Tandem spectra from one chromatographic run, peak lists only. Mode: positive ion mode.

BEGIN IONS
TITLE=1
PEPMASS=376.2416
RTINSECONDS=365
114.0933 100
118.0889 43
242.1401 14
259.1617 12
101.0603 11
100.0795 7
128.0692 5
224.1264 4
241.1549 4
366.2039 4
END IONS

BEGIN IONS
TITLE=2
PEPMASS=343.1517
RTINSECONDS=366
256.0878 100
343.1511 54
191.1758 20
200.0570 20
100.0782 16
299.1663 16
70.0678 12
138.0232 12
182.0427 12
238.0750 12
END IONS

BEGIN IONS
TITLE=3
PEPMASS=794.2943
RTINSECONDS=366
794.2829 100
280.0939 83
537.1931 71
104.1091 14
221.0156 10
361.2036 3
END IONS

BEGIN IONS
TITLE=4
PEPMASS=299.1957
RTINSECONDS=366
299.1954 100
124.9996 2
281.1886 2
86.0987 2
123.0933 2
283.0533 2
73.0490 1
110.0826 1
219.1851 1
267.0142 1
END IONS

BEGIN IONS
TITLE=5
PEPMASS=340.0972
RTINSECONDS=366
299.1930 100
104.1077 61
266.0643 19
86.1013 15
206.9932 15
221.0051 15
322.2508 11
84.0495 7
114.0920 7
164.9811 7
END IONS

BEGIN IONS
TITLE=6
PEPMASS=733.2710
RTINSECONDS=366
280.0916 100
221.0135 11
104.1091 9
537.1866 8
END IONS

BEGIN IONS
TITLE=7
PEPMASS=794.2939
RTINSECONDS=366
794.2869 100
537.1833 84
280.0916 24
104.1091 8
272.1269 2
361.2170 2
221.0219 2
END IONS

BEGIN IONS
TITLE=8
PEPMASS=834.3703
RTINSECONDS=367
591.2388 100
817.3270 67
455.2299 37
816.3550 32
534.2332 20
666.3066 19
296.0680 16
563.2583 12
512.2413 11
438.1883 10
END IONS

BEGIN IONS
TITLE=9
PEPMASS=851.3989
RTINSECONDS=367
834.3565 100
591.2524 20
817.3431 18
455.2179 12
816.3550 7
534.2267 5
666.3174 4
512.2508 3
563.2516 2
END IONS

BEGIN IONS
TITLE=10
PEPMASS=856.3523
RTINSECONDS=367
856.3456 100
834.3605 1
END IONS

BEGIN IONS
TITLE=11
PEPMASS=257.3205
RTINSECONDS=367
104.1105 100
125.0027 31
86.1013 12
184.0809 12
84.0469 9
45.0380 7
70.0689 7
98.9889 7
100.0796 7
166.0695 7
END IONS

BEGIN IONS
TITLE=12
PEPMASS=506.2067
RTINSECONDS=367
385.0774 100
163.0572 100
87.0466 51
136.0655 51
134.0307 38
145.0493 38
147.0652 38
241.0700 38
281.0943 38
104.1105 25
END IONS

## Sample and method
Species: Haliotis discus hannai
Mass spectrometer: ABI Sciex 5600 TripleTOF
Study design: Juvenile Pacific abalone were acclimated at 10 °C or 30 °C for 62 days, then exposed to acute 31 °C heat stress. Hepatopancreas metabolomes were compared before and after heat exposure to study metabolic adaptation to heat.
Treatment: 31 °C acute heat for 3 hours
Method: positive ion mode, HILIC
Material: hepatopancreas
Acclimation: 30 °C for 62 days
Run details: heat exposure: group H exposure to 31°C for 3hours
Title: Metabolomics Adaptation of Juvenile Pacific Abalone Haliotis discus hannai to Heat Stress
